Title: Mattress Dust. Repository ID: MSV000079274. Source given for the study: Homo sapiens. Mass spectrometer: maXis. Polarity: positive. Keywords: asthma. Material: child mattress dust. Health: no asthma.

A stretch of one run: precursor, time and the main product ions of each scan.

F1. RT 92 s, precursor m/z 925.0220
TOP (50-100%) at m/z 922.0118.
HIGH (20-50%) at m/z 923.0128.
MID (5-20%) at m/z 789.9924.
LOW (0-5%) at m/z 565.9623.

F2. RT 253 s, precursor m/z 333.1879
TOP (50-100%) at m/z 333.1882.
MID (5-20%) at m/z 331.1703 215.1281.

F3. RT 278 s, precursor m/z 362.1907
TOP (50-100%) at m/z 362.1900.
HIGH (20-50%) at m/z 360.1773.

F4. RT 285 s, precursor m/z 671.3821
TOP (50-100%) at m/z 671.3828.

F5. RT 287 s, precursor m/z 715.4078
TOP (50-100%) at m/z 715.4083.

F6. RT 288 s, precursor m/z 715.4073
TOP (50-100%) at m/z 715.4082.
LOW (0-5%) at m/z 216.1230.

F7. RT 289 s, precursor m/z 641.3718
TOP (50-100%) at m/z 641.3714.

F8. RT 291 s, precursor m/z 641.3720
TOP (50-100%) at m/z 641.3714.
LOW (0-5%) at m/z 640.2271.

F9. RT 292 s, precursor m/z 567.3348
TOP (50-100%) at m/z 567.3344.

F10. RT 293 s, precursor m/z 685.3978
TOP (50-100%) at m/z 685.3983.

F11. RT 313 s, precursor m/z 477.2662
TOP (50-100%) at m/z 477.2668.
LOW (0-5%) at m/z 419.2256.

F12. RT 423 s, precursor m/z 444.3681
TOP (50-100%) at m/z 307.2622.
HIGH (20-50%) at m/z 444.3672.
MID (5-20%) at m/z 325.2719 323.2591 309.2686 308.2654 263.2362 245.2263 147.1158 133.1007 109.1012 105.0690 99.0449 95.0869.

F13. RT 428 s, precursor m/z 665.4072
TOP (50-100%) at m/z 665.4081.
LOW (0-5%) at m/z 521.2886.

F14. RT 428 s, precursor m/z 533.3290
TOP (50-100%) at m/z 533.3302.
MID (5-20%) at m/z 389.2130.

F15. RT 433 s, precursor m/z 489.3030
TOP (50-100%) at m/z 489.3036.
MID (5-20%) at m/z 346.1924 345.1870.

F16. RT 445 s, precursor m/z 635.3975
TOP (50-100%) at m/z 635.3991.
MID (5-20%) at m/z 635.3181.

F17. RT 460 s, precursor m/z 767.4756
TOP (50-100%) at m/z 767.4758.

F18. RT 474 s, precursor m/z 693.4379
TOP (50-100%) at m/z 693.4391.

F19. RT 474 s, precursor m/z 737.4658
TOP (50-100%) at m/z 737.4653.

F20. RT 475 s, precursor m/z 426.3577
TOP (50-100%) at m/z 307.2628.
HIGH (20-50%) at m/z 308.2661.
MID (5-20%) at m/z 426.3576 109.1011 95.0853.
LOW (0-5%) at m/z 309.2684 137.1319 93.0695.

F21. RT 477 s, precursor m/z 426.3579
TOP (50-100%) at m/z 307.2622.
HIGH (20-50%) at m/z 308.2658.
MID (5-20%) at m/z 426.3576 95.0867.
LOW (0-5%) at m/z 405.1641 309.2676 137.1319 123.1172 109.1025 105.0714.

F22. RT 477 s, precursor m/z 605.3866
TOP (50-100%) at m/z 605.3868.
LOW (0-5%) at m/z 433.2463.

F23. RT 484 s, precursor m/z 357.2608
TOP (50-100%) at m/z 357.2610.
HIGH (20-50%) at m/z 269.2478.
MID (5-20%) at m/z 355.1559 296.2947.
LOW (0-5%) at m/z 299.2568 270.2461.

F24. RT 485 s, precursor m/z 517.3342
TOP (50-100%) at m/z 517.3346.
MID (5-20%) at m/z 345.1893.
LOW (0-5%) at m/z 459.2515 346.1913.

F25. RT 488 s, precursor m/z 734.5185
TOP (50-100%) at m/z 402.3566 283.2618.
MID (5-20%) at m/z 404.3563 403.3597 284.2669.

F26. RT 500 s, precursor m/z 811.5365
TOP (50-100%) at m/z 811.5361.
LOW (0-5%) at m/z 809.4410.

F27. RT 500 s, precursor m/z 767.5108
TOP (50-100%) at m/z 767.5110.
MID (5-20%) at m/z 399.1814.
LOW (0-5%) at m/z 667.4095 433.1530 393.1519 372.3457 331.1761 283.2605.

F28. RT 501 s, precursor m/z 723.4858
TOP (50-100%) at m/z 723.4855.
LOW (0-5%) at m/z 721.3922 399.1765 133.0840.

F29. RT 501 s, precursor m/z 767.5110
TOP (50-100%) at m/z 767.5119.
MID (5-20%) at m/z 411.1678 399.1755.
LOW (0-5%) at m/z 765.4261 433.1517 372.3494 331.1738.

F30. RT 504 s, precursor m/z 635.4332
TOP (50-100%) at m/z 635.4342.
LOW (0-5%) at m/z 633.3379 437.1856 133.0838.

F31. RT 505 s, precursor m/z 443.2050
TOP (50-100%) at m/z 443.2050.
MID (5-20%) at m/z 363.2477 227.2001 142.9385.
LOW (0-5%) at m/z 228.2044.

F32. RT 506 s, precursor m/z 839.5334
TOP (50-100%) at m/z 839.5328.
HIGH (20-50%) at m/z 443.2043 341.2655.
MID (5-20%) at m/z 444.2069.
LOW (0-5%) at m/z 439.1876 438.1873 437.1848 421.2210 417.3737 416.3710 342.2679 297.2752 228.2013 227.1982.

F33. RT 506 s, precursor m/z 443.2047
TOP (50-100%) at m/z 443.2045.
HIGH (20-50%) at m/z 142.9385.
MID (5-20%) at m/z 363.2504 283.2635.
LOW (0-5%) at m/z 419.1744 227.1975.

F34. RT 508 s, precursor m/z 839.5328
TOP (50-100%) at m/z 839.5334.
MID (5-20%) at m/z 487.2336 443.2052 417.3787 385.2909 372.3497.
LOW (0-5%) at m/z 416.3723 386.2936 341.2697 227.1987.

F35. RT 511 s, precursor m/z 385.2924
TOP (50-100%) at m/z 297.2786.
HIGH (20-50%) at m/z 324.3250.
MID (5-20%) at m/z 385.2923 327.2876 325.3284 298.2815.
LOW (0-5%) at m/z 310.3098 299.2867 283.2623.

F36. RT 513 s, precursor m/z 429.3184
TOP (50-100%) at m/z 429.3174.
HIGH (20-50%) at m/z 309.2782.
MID (5-20%) at m/z 310.2802.

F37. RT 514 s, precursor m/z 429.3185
TOP (50-100%) at m/z 429.3172.
HIGH (20-50%) at m/z 309.2776.
MID (5-20%) at m/z 311.3096 310.3084.

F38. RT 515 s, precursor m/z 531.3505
TOP (50-100%) at m/z 531.3505.
LOW (0-5%) at m/z 529.3172 451.2998 412.3061 411.3050 331.1692 142.9379 133.0843.

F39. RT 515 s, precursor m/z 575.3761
TOP (50-100%) at m/z 575.3755.
LOW (0-5%) at m/z 283.2588 215.1245.

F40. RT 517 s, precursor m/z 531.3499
TOP (50-100%) at m/z 531.3499.
HIGH (20-50%) at m/z 283.2637.
MID (5-20%) at m/z 411.3088 284.2655 201.1108 133.0858.
LOW (0-5%) at m/z 529.4301 451.3015 412.3116 142.9379.

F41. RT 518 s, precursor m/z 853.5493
TOP (50-100%) at m/z 853.5483.
MID (5-20%) at m/z 227.1990.
LOW (0-5%) at m/z 851.5645 808.0030 525.2366 229.2092 228.2017.

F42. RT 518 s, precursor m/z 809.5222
TOP (50-100%) at m/z 809.5229.
LOW (0-5%) at m/z 228.2014 227.2000.

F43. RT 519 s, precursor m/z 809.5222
TOP (50-100%) at m/z 809.5229.
LOW (0-5%) at m/z 228.2039 227.2009.

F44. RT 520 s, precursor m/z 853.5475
TOP (50-100%) at m/z 853.5489.
MID (5-20%) at m/z 531.2566.
LOW (0-5%) at m/z 807.9964 525.2370 228.2043.

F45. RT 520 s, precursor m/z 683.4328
TOP (50-100%) at m/z 683.4323.
LOW (0-5%) at m/z 473.3371 339.1562.

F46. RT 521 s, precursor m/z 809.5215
TOP (50-100%) at m/z 809.5213.
LOW (0-5%) at m/z 133.0824.

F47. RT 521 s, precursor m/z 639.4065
TOP (50-100%) at m/z 639.4077.
LOW (0-5%) at m/z 227.1973.

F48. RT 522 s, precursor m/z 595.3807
TOP (50-100%) at m/z 595.3812.
MID (5-20%) at m/z 517.3707.
LOW (0-5%) at m/z 518.3721 509.2726 243.1193 186.0831.

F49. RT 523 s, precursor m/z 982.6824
TOP (50-100%) at m/z 430.3885.
HIGH (20-50%) at m/z 431.3915 311.2941.
MID (5-20%) at m/z 312.2973.
LOW (0-5%) at m/z 432.3945 426.3927.

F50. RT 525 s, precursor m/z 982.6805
TOP (50-100%) at m/z 430.3877.
HIGH (20-50%) at m/z 431.3911 311.2930.
MID (5-20%) at m/z 324.3257 312.2960.
LOW (0-5%) at m/z 432.3929 427.3921 426.3909 325.3283.

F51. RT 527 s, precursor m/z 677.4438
TOP (50-100%) at m/z 677.4442.
LOW (0-5%) at m/z 675.4633 673.9254 595.3309 477.2706 227.1989 184.0743 133.0863.

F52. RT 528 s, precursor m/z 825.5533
TOP (50-100%) at m/z 825.5531.
LOW (0-5%) at m/z 823.5001.

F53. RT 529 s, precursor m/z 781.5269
TOP (50-100%) at m/z 781.5275.
LOW (0-5%) at m/z 430.3890.

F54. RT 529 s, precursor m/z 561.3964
TOP (50-100%) at m/z 561.3967.

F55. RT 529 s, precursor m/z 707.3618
TOP (50-100%) at m/z 707.3612.
LOW (0-5%) at m/z 607.4285 606.4276 605.4223 588.4092 587.4088 184.0741 177.1096.

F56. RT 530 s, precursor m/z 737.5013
TOP (50-100%) at m/z 737.5019.
LOW (0-5%) at m/z 133.0822.

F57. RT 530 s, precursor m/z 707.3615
TOP (50-100%) at m/z 707.3613.
LOW (0-5%) at m/z 705.4656 607.4277 606.4293 605.4233 588.4122 587.4159 380.3469 177.1143.

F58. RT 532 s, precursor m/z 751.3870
TOP (50-100%) at m/z 751.3867.
MID (5-20%) at m/z 400.3759.
LOW (0-5%) at m/z 651.4562 650.4577 649.4570 632.4414 631.4219 401.3797 312.2999 311.2934 177.1111 133.0862.

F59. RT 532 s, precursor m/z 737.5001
TOP (50-100%) at m/z 737.5026.
LOW (0-5%) at m/z 511.2444.

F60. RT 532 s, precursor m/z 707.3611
TOP (50-100%) at m/z 707.3599.
MID (5-20%) at m/z 177.1108 133.0851.
LOW (0-5%) at m/z 587.4050 380.3484 184.0728.

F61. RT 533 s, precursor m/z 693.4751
TOP (50-100%) at m/z 693.4743.
LOW (0-5%) at m/z 184.0750.

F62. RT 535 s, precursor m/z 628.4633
TOP (50-100%) at m/z 241.2153 227.1995.
MID (5-20%) at m/z 561.3914 433.2455 242.2183 228.2026 177.1117 133.0858.

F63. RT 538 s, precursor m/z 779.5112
TOP (50-100%) at m/z 779.5113.
LOW (0-5%) at m/z 227.2016 184.0720.

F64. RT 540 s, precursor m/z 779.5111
TOP (50-100%) at m/z 779.5118.
LOW (0-5%) at m/z 184.0726 133.0856.

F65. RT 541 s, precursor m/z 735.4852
TOP (50-100%) at m/z 735.4853.
LOW (0-5%) at m/z 735.2127.

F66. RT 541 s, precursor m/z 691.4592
TOP (50-100%) at m/z 691.4604.
LOW (0-5%) at m/z 689.4432 491.2828.

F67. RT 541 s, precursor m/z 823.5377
TOP (50-100%) at m/z 823.5375.
LOW (0-5%) at m/z 623.3519.

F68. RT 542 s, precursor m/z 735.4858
TOP (50-100%) at m/z 735.4852.

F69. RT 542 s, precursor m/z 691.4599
TOP (50-100%) at m/z 691.4606.
LOW (0-5%) at m/z 228.2021 227.1997 133.0845.

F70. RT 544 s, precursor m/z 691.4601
TOP (50-100%) at m/z 691.4607.
LOW (0-5%) at m/z 689.4311 385.1743 227.1986.

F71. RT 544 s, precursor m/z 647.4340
TOP (50-100%) at m/z 647.4345.
LOW (0-5%) at m/z 227.2005 177.1109.

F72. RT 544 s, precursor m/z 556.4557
TOP (50-100%) at m/z 283.2630 199.1326.
HIGH (20-50%) at m/z 556.4560 284.2675.
MID (5-20%) at m/z 297.2791 215.1277 200.1361.
LOW (0-5%) at m/z 553.6807 285.2679 216.1322 173.1190 109.1031.

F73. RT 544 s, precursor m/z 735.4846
TOP (50-100%) at m/z 735.4863.
LOW (0-5%) at m/z 535.3076.

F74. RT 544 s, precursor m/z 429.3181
TOP (50-100%) at m/z 429.3186.
HIGH (20-50%) at m/z 311.2940.
MID (5-20%) at m/z 325.3262 324.3267 312.2966.

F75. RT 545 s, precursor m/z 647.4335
TOP (50-100%) at m/z 647.4342.
LOW (0-5%) at m/z 447.2557 227.1976.

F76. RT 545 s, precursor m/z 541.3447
TOP (50-100%) at m/z 541.3432.
MID (5-20%) at m/z 311.2929 187.0963 133.0853.
LOW (0-5%) at m/z 377.2140 333.1941 312.2981 283.2607 241.2114 227.1997 166.0890.

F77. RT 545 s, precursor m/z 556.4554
TOP (50-100%) at m/z 283.2626 199.1317.
HIGH (20-50%) at m/z 556.4568 284.2651.
MID (5-20%) at m/z 200.1349.
LOW (0-5%) at m/z 297.2752 285.2656 215.1278 133.0865 109.1008.

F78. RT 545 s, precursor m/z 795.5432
TOP (50-100%) at m/z 795.5434.
LOW (0-5%) at m/z 795.4260.

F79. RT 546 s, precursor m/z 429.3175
TOP (50-100%) at m/z 429.3172.
HIGH (20-50%) at m/z 311.2941.
MID (5-20%) at m/z 339.3227 325.3306 324.3270 312.2965.
LOW (0-5%) at m/z 338.3421 283.2599.

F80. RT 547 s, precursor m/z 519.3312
TOP (50-100%) at m/z 519.3318.
HIGH (20-50%) at m/z 517.3695.
MID (5-20%) at m/z 474.1811.
LOW (0-5%) at m/z 516.3284 438.1548 289.1604 177.1118 133.0877.

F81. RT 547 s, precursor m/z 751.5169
TOP (50-100%) at m/z 751.5159.
LOW (0-5%) at m/z 386.1807 385.1773 299.0583 133.0856.

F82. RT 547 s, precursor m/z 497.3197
TOP (50-100%) at m/z 497.3190.
MID (5-20%) at m/z 133.0858.
LOW (0-5%) at m/z 494.3080 377.2105 166.0893 144.0744.

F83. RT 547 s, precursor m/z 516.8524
TOP (50-100%) at m/z 377.2128 333.1827 188.0975 133.0869.

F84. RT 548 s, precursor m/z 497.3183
TOP (50-100%) at m/z 497.3188.
MID (5-20%) at m/z 333.1900 144.0773 133.0874.
LOW (0-5%) at m/z 494.8079 494.3110 255.2344 177.1118.

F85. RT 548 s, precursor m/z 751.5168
TOP (50-100%) at m/z 751.5161.
LOW (0-5%) at m/z 385.1768.

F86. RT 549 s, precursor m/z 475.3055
TOP (50-100%) at m/z 475.3046.
HIGH (20-50%) at m/z 473.3445.
MID (5-20%) at m/z 311.2917 144.0769 133.0854.
LOW (0-5%) at m/z 472.7904 472.2924 397.1599 221.1407 177.1115.

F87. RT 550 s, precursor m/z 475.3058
TOP (50-100%) at m/z 475.3044.
MID (5-20%) at m/z 473.3432 255.2276 133.0869.
LOW (0-5%) at m/z 311.2884 177.1116 166.0890.

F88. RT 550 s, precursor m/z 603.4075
TOP (50-100%) at m/z 603.4075.
MID (5-20%) at m/z 311.2914 215.1275.
LOW (0-5%) at m/z 601.4855 600.4797 403.2304 312.2988 216.1293.

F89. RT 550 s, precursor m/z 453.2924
TOP (50-100%) at m/z 453.2914.
MID (5-20%) at m/z 450.2812.
LOW (0-5%) at m/z 177.1092.

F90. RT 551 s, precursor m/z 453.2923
TOP (50-100%) at m/z 453.2918.
MID (5-20%) at m/z 255.2305 177.1104 144.0752.
LOW (0-5%) at m/z 450.2830 385.1757 133.0849.

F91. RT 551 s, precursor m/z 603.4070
TOP (50-100%) at m/z 603.4086.
HIGH (20-50%) at m/z 311.2942 215.1275.
MID (5-20%) at m/z 601.4856 600.4829 403.2292 312.2968 216.1305.
LOW (0-5%) at m/z 404.2328 313.2987 217.1325 125.0944.
